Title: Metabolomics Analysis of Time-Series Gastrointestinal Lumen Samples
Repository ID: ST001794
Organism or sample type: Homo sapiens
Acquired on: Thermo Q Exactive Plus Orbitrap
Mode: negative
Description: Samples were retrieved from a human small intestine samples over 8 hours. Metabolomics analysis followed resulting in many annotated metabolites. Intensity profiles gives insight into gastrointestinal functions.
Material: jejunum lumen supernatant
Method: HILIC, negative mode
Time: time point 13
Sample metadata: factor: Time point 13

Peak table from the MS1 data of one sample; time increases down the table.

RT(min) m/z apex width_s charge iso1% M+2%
1.05 221.901 1.1e5 3 - - -
1.05 165.054 9.8e4 2 - - -
1.05 268.027 9.6e4 3 - - -
1.06 144.922 5.0e5 6 - - -
1.06 583.254 4.6e5 3 1 40 -
1.06 112.984 4.4e5 5 - - -
1.06 377.068 4.1e5 2 1 16 -
1.06 356.116 3.5e5 2 - - -
1.06 325.037 3.4e5 2 1 14 -
1.06 116.927 3.3e5 13 - - -
1.06 269.011 3.2e5 2 1 13 -
1.06 324.216 2.6e5 2 - - -
1.06 101.932 2.5e5 19 - - -
1.06 329.032 1.7e5 3 - - -
1.06 241.016 1.5e5 4 1 14 -
1.06 121.039 1.5e5 2 - - -
1.06 221.044 1.3e5 4 - - -
1.06 585.270 1.3e5 3 - - -
1.06 223.133 9.9e4 2 - - -
1.07 274.986 6.2e5 2 - - -
1.07 89.023 4.2e5 11 - - -
1.07 457.043 3.4e5 2 1 20 -
1.07 300.017 1.5e5 2 - - -
1.07 367.211 1.4e5 2 - - -
1.07 254.012 1.3e5 5 1 14 -
1.07 319.048 1.1e5 2 - - -
1.07 223.060 1.1e5 2 - - -
1.07 98.937 1.0e5 20 - - -
1.07 381.027 1.0e5 3 - - -
1.07 205.017 1.0e5 2 - - -
1.07 235.060 9.4e4 3 - - -
1.07 115.919 6.7e5 5 - - -
1.07 277.001 3.9e5 2 - - -
1.07 66.008 1.3e5 2 - - -
1.07 311.022 9.9e4 12 - - -
1.08 227.001 1.9e5 2 - - -
1.08 224.970 1.5e5 2 - - -
1.08 307.194 1.3e5 2 - - -
1.09 206.995 6.2e5 2 1 5 -
1.09 263.022 4.5e5 2 1 8 -
1.09 401.089 3.4e5 2 1 16 -
1.09 345.108 2.1e5 2 1 14 -
1.10 293.178 5.4e5 2 1 13 -
1.10 228.980 2.9e5 2 - - -
1.10 423.074 2.8e5 2 1 18 -
1.10 126.903 1.8e5 2 - - -
1.10 309.206 1.3e5 2 - - -
1.11 150.054 4.8e5 2 1 9 -
1.11 258.991 4.2e5 2 1 9 -
1.11 211.096 2.9e5 2 - - -
1.11 136.039 2.4e5 2 - - -
1.11 285.123 2.4e5 2 1 21 -
1.11 379.011 2.3e5 2 - - -
1.11 239.091 2.0e5 2 - - -
1.11 317.032 1.8e5 3 - - -
1.11 78.279 1.4e5 3 - - -
1.11 192.065 1.2e5 2 - - -
1.11 93.033 9.6e4 2 - - -
1.11 136.075 6.7e5 2 1 10 -
1.11 202.073 5.1e5 2 1 9 -
1.11 127.038 5.0e5 2 1 7 -
1.11 269.011 4.0e5 3 1 11 -
1.11 287.102 4.0e5 2 1 16 -
1.11 242.012 3.7e5 2 1 8 -
1.11 215.996 3.7e5 4 - - -
1.11 243.113 2.9e5 2 1 15 -
1.11 65.013 2.6e5 2 - - -
1.11 289.037 2.4e5 3 1 13 -
1.11 369.027 2.3e5 2 - - -
1.11 349.094 2.3e5 2 1 22 35
1.11 331.011 2.2e5 3 - - -
1.11 392.108 2.1e5 2 1 26 -
1.11 229.097 1.9e5 2 - - -
1.11 267.113 1.8e5 2 - - -
1.11 84.007 1.8e5 7 - - -
1.11 301.118 1.8e5 3 - - -
1.11 204.065 1.7e5 3 - - -
1.11 237.039 1.6e5 4 1 17 -
1.11 82.278 1.5e5 3 - - -
1.11 195.028 1.1e5 2 - - -
1.11 376.113 1.1e5 2 - - -
1.11 177.054 1.1e5 2 - - -
1.11 160.039 1.0e5 3 - - -
1.12 295.226 3.6e5 2 1 15 -
1.12 254.996 3.0e5 2 - - -
1.12 134.893 2.7e5 9 - - -
1.12 68.013 1.8e5 2 - - -
1.12 293.211 1.6e5 2 1 19 -
1.12 291.017 1.3e5 5 - - -
1.12 339.016 1.1e5 3 - - -
1.12 295.154 1.0e5 1 - - -
1.13 222.936 5.3e5 2 - - -
1.13 209.044 3.3e5 2 1 13 -
1.13 138.018 2.8e5 2 - - -
1.13 159.055 2.1e5 3 - - -
1.13 183.028 2.0e5 2 - - -
1.13 151.038 1.8e5 2 - - -
1.13 109.039 1.7e5 3 - - -
1.13 291.086 1.2e5 5 1 20 -
1.14 65.013 2.8e5 11 - - -
1.14 95.023 1.3e5 3 - - -
1.14 388.096 1.0e5 1 - - -
1.14 122.034 1.0e5 2 - - -
1.15 106.039 1.3e5 2 - - -
1.15 327.097 1.0e5 2 - - -
1.15 416.090 1.0e5 2 - - -
1.15 199.880 6.7e5 2 - - -
1.15 158.899 3.1e5 2 - - -
1.15 287.835 3.0e5 2 - - -
1.15 155.905 1.3e5 2 - - -
1.15 229.859 1.1e5 2 - - -
1.15 159.895 9.5e4 2 - - -
1.15 200.880 9.3e4 2 - - -
1.16 465.302 6.0e5 2 1 27 -
1.16 274.986 5.7e5 2 - - -
1.16 357.108 1.6e5 4 1 17 11
1.16 92.024 1.2e5 5 - - -
1.16 262.985 1.2e5 3 - - -
1.17 246.006 5.4e5 2 1 7 -
1.17 242.996 5.0e5 2 1 9 -
1.17 331.048 4.6e5 2 - - -
1.17 277.996 2.9e5 2 - - -
1.17 311.221 2.9e5 3 1 17 -
1.17 122.031 2.5e5 2 - - -
1.17 341.032 2.1e5 2 1 11 -
1.17 329.084 9.3e4 2 - - -
1.18 287.022 5.6e5 2 1 9 -
1.18 115.919 5.5e5 2 - - -
1.18 293.175 4.6e5 2 1 19 -
1.18 305.032 3.1e5 2 - - -
1.18 303.017 3.0e5 2 - - -
1.18 155.872 2.4e5 3 - - -
1.18 299.022 2.3e5 2 - - -
1.18 230.011 1.7e5 2 - - -
1.18 157.870 1.3e5 2 - - -
1.18 168.040 1.0e5 2 - - -
1.18 233.011 6.7e5 2 1 9 -
1.18 190.964 6.0e5 2 - - -
1.18 171.101 2.4e5 3 1 10 -
1.18 333.027 1.2e5 3 - - -
1.18 213.039 1.2e5 2 - - -
1.19 89.023 2.7e5 3 - - -
1.19 385.021 1.5e5 4 - - -
1.19 237.039 1.5e5 4 - - -
1.19 79.258 1.2e5 2 - - -
1.19 410.126 1.0e5 2 - - -
1.20 245.011 2.7e5 2 - - -
1.20 197.044 1.4e5 4 - - -
1.20 338.069 1.4e5 2 - - -
1.21 325.037 7.2e5 2 1 14 5
1.21 144.922 4.6e5 5 - - -
1.21 211.096 4.3e5 2 1 14 -
1.21 283.108 2.3e5 2 - - -
1.21 202.016 2.2e5 3 - - -
1.21 107.023 1.6e5 2 - - -
1.21 275.022 2.8e5 3 1 11 -
1.21 331.012 2.1e5 6 1 18 -
1.21 195.065 1.8e5 3 1 9 -
1.21 213.014 1.5e5 2 - - -
1.21 127.013 1.2e5 2 - - -
1.21 260.022 9.5e4 2 - - -
1.22 113.023 4.0e5 4 1 6 -
1.22 313.237 3.3e5 3 1 19 -
1.23 369.027 1.8e5 6 1 23 -
1.23 239.996 1.7e5 3 - - -
1.23 267.159 1.6e5 2 - - -
1.23 167.033 1.3e5 2 - - -
1.23 291.017 1.2e5 3 - - -
1.23 256.027 9.8e4 3 - - -
1.24 209.084 5.7e5 2 - - -
1.24 274.986 4.0e5 2 - - -
1.24 167.070 2.9e5 2 1 9 -
1.24 357.027 2.8e5 2 1 13 -
1.24 315.135 1.4e5 2 - - -
1.24 251.055 1.2e5 6 - - -
1.24 313.037 1.1e5 4 - - -
1.24 246.006 1.1e5 3 - - -
1.24 262.002 9.8e4 2 - - -
1.24 242.996 2.8e5 2 - - -
1.24 136.039 1.2e5 3 - - -
1.25 367.011 5.3e5 2 1 18 -
1.25 353.032 4.7e5 2 1 17 -
1.25 144.922 4.4e5 2 - - -
1.25 197.008 2.1e5 3 - - -
1.25 345.027 2.1e5 2 - - -
1.25 195.028 1.8e5 3 - - -
1.25 311.221 1.8e5 2 - - -
1.25 162.901 1.5e5 2 - - -
1.25 495.059 1.3e5 4 1 24 -
1.25 312.053 1.1e5 2 - - -
1.25 213.980 9.5e4 2 - - -
1.25 223.060 2.9e5 3 1 13 -
1.25 355.048 2.5e5 2 - - -
1.25 171.101 2.4e5 2 - - -
1.25 176.985 2.1e5 2 - - -
1.25 221.080 1.2e5 2 - - -
1.27 313.001 2.7e5 4 1 16 -
1.27 366.100 2.6e5 2 1 22 -
1.27 258.991 2.4e5 3 1 11 -
1.27 387.038 1.0e5 3 1 23 -
1.27 303.017 3.1e5 3 1 11 -
1.27 403.105 2.6e5 2 1 25 -
1.27 327.017 2.1e5 3 - - -
1.27 84.007 2.0e5 4 - - -
1.27 351.053 1.3e5 3 - - -
1.27 153.867 1.0e5 8 - - -
1.27 227.077 1.0e5 2 - - -
1.27 216.032 9.5e4 2 - - -
1.27 345.108 9.3e4 2 - - -
1.27 170.055 9.3e4 2 - - -
1.28 115.919 6.9e5 6 - - -
1.28 262.986 6.3e5 2 1 8 -
1.28 273.006 5.2e5 3 1 16 5
1.28 329.032 4.7e5 3 1 15 -
1.28 132.866 3.7e5 8 - - -
1.28 134.863 2.6e5 7 - - -
1.28 116.927 2.4e5 5 - - -
1.28 183.028 1.3e5 2 - - -
1.28 381.027 1.1e5 2 - - -
1.28 100.989 1.1e5 2 - - -
1.28 242.138 9.8e4 2 - - -
1.28 215.000 9.7e4 3 - - -
1.28 224.996 9.6e4 2 - - -
1.28 355.011 7.3e5 2 1 17 -
1.28 258.007 5.7e5 2 1 9 -
1.28 144.922 5.2e5 3 - - -
1.28 495.095 3.8e5 1 1 22 -
1.28 141.054 3.4e5 4 1 8 -
1.28 61.987 3.1e5 10 - - -
1.28 169.832 2.8e5 7 - - -
1.28 299.022 2.3e5 5 1 11 -
1.28 167.835 2.3e5 7 - - -
1.28 314.033 1.6e5 2 - - -
1.28 171.830 1.5e5 7 - - -
1.28 187.005 1.5e5 2 - - -
1.28 359.043 1.4e5 2 1 16 16
1.28 136.861 1.1e5 8 - - -
1.28 116.919 9.4e4 10 - - -
1.29 339.198 5.6e5 6 - - -
1.29 274.986 4.3e5 2 1 13 -
1.29 134.893 2.3e5 7 - - -
1.29 218.995 2.2e5 2 - - -
1.29 315.017 1.8e5 4 1 15 -
1.29 203.012 1.6e5 3 - - -
1.29 129.054 1.5e5 1 - - -
1.29 331.048 1.1e5 4 1 18 -
1.29 187.132 9.6e4 2 - - -
1.30 101.932 2.3e5 8 - - -
1.30 301.001 1.6e5 3 - - -
1.30 312.017 1.5e5 3 1 11 -
1.30 239.012 1.3e5 2 - - -
1.30 243.086 1.1e5 3 - - -
1.30 157.085 1.1e5 2 - - -
1.30 191.045 1.1e5 2 - - -
1.30 197.080 1.0e5 3 - - -
1.30 141.000 1.0e5 2 - - -
1.30 184.990 9.3e4 2 - - -
1.30 195.068 3.1e5 2 - - -
1.30 387.074 2.8e5 2 - - -
1.30 405.048 2.5e5 2 - - -
1.31 437.089 1.6e5 2 - - -
1.31 228.123 1.0e5 2 - - -
1.31 221.011 9.7e4 2 - - -
1.32 183.065 2.7e5 2 - - -
1.32 173.117 1.8e5 2 - - -
1.32 340.202 1.3e5 5 - - -
1.32 337.738 5.3e5 2 - - -
1.32 253.808 2.2e5 2 - - -
1.32 313.837 1.7e5 2 - - -
1.32 237.021 1.4e5 2 - - -
1.32 238.931 1.0e5 2 - - -
1.32 329.113 9.9e4 3 - - -
1.33 385.131 5.7e5 2 1 14 -
1.33 399.146 4.9e5 2 1 14 -
1.33 438.647 3.4e5 2 - - -
1.33 227.829 2.5e5 2 - - -
1.33 425.053 2.0e5 2 - - -
1.33 258.991 1.5e5 2 - - -
1.33 443.642 1.1e5 2 - - -
1.33 224.834 1.1e5 2 - - -
1.33 252.998 9.8e4 2 - - -
1.34 293.065 4.4e5 3 1 15 -
1.34 588.002 2.9e5 1 - - -
1.34 368.043 2.7e5 2 - - -
1.34 65.013 2.3e5 5 - - -
1.34 243.159 2.0e5 2 - - -
1.34 311.022 1.4e5 3 - - -
1.34 169.085 1.1e5 2 - - -
1.34 209.044 7.8e5 5 1 12 -
1.34 115.919 4.3e5 1 - - -
1.34 297.006 3.0e5 2 - - -
1.34 94.028 2.9e5 3 - - -
1.34 170.974 2.3e5 2 - - -
1.34 218.995 2.2e5 2 - - -
1.34 751.115 1.7e5 1 - - -
1.34 133.028 1.1e5 4 - - -
1.34 267.086 1.0e5 5 - - -
1.35 103.758 6.5e5 2 - - -
1.35 185.080 5.8e5 3 1 10 -
1.35 224.802 3.6e5 3 - - -
1.35 103.760 3.1e5 2 - - -
1.35 274.038 1.6e5 3 - - -
1.35 301.001 1.5e5 4 - - -
1.35 289.001 1.3e5 2 - - -
1.35 104.009 1.2e5 3 - - -
1.35 494.989 1.0e5 3 - - -
1.35 831.072 9.3e4 2 - - -
1.36 167.037 3.1e5 2 - - -
1.36 159.101 1.8e5 3 - - -
1.36 423.147 1.4e5 1 - - -
1.36 373.022 1.1e5 2 - - -
1.36 359.043 9.3e4 4 - - -
1.37 367.011 5.9e5 2 1 16 -
1.37 331.048 3.7e5 2 - - -
1.37 171.065 3.6e5 2 - - -
1.37 199.060 3.4e5 4 1 12 -
1.37 181.013 3.2e5 4 - - -
1.37 166.049 2.8e5 2 - - -
1.37 229.143 2.2e5 2 - - -
1.37 61.501 1.4e5 2 - - -
1.37 261.006 1.4e5 2 - - -
1.37 662.047 1.0e5 1 - - -
1.37 317.032 9.5e4 3 - - -
1.38 233.044 3.3e5 2 - - -
1.38 349.091 3.2e5 2 1 21 -
1.38 272.022 3.0e5 4 - - -
1.38 113.987 3.0e5 2 - - -
1.38 328.006 2.3e5 2 2 32 -
1.38 172.990 2.2e5 2 - - -
1.38 249.006 1.7e5 2 - - -
1.38 101.023 1.7e5 4 - - -
1.38 129.000 1.6e5 2 - - -
1.38 113.006 1.4e5 2 - - -
1.38 263.091 1.2e5 3 - - -
1.38 225.011 1.1e5 2 - - -
1.38 153.867 9.8e4 8 - - -
1.38 154.024 9.5e4 2 - - -
1.38 221.044 7.5e5 3 1 13 -
1.38 303.017 3.3e5 2 - - -
1.38 275.022 2.9e5 3 - - -
1.38 134.893 2.8e5 9 - - -
1.38 604.042 2.5e5 3 - - -
1.38 108.044 1.4e5 2 - - -
1.39 212.001 6.2e5 2 1 9 -
1.39 115.919 4.7e5 4 - - -
1.39 150.054 2.8e5 2 - - -
1.39 577.064 2.5e5 2 - - -
1.39 299.022 1.7e5 4 - - -
1.39 115.038 1.4e5 3 - - -
1.39 237.039 1.2e5 2 - - -
1.39 369.027 1.2e5 2 - - -
1.39 261.076 9.3e4 11 - - -
1.40 183.065 5.5e5 4 1 11 -
1.40 137.023 3.8e5 8 1 9 -
1.40 132.866 3.7e5 6 - - -
1.40 372.110 3.0e5 2 1 22 -
1.40 200.091 2.2e5 3 - - -
1.40 161.023 2.1e5 3 - - -
1.40 319.012 1.8e5 3 - - -
1.40 535.307 1.5e5 2 - - -
1.40 303.086 1.4e5 3 - - -
1.40 208.024 1.1e5 2 - - -
1.41 307.081 3.0e5 3 - - -
1.41 245.000 2.9e5 3 2 22 -
1.41 335.075 2.9e5 4 - - -
1.41 415.007 2.8e5 3 - - -
1.41 415.187 2.3e5 2 - - -
1.41 414.869 1.4e5 2 - - -
1.41 415.074 1.2e5 2 - - -
1.42 125.059 6.5e5 2 1 9 -
1.42 506.041 5.0e5 3 1 22 9
1.42 215.127 4.7e5 2 - - -
1.42 409.058 3.3e5 4 1 17 -
1.42 295.081 3.3e5 4 1 13 -
1.42 218.995 3.1e5 2 - - -
1.42 489.015 2.7e5 3 1 27 -
1.42 189.054 2.7e5 2 - - -
1.42 167.835 1.7e5 8 - - -
1.42 286.001 1.3e5 2 - - -
1.42 84.007 1.3e5 7 - - -
1.42 270.991 4.3e5 2 1 11 -
1.42 251.055 2.0e5 3 - - -
1.42 169.832 1.9e5 8 - - -
1.42 534.072 1.1e5 4 - - -
1.43 154.997 6.4e5 2 - - -
1.43 249.076 6.0e5 2 1 14 -
1.43 368.079 5.4e5 2 1 17 -
1.43 369.173 4.6e5 2 1 22 -
1.43 431.136 3.2e5 1 - - -
1.43 134.863 2.3e5 15 - - -
1.43 111.007 1.9e5 2 - - -
1.43 274.002 1.3e5 2 - - -
1.43 370.095 1.2e5 2 - - -
1.43 171.830 1.1e5 6 - - -
1.43 211.006 9.6e4 2 - - -
1.44 144.922 5.5e5 6 - - -
1.44 152.985 4.4e5 2 - - -
1.44 205.016 4.1e5 2 - - -
1.44 89.023 4.1e5 3 - - -
1.44 235.060 3.3e5 12 - - -
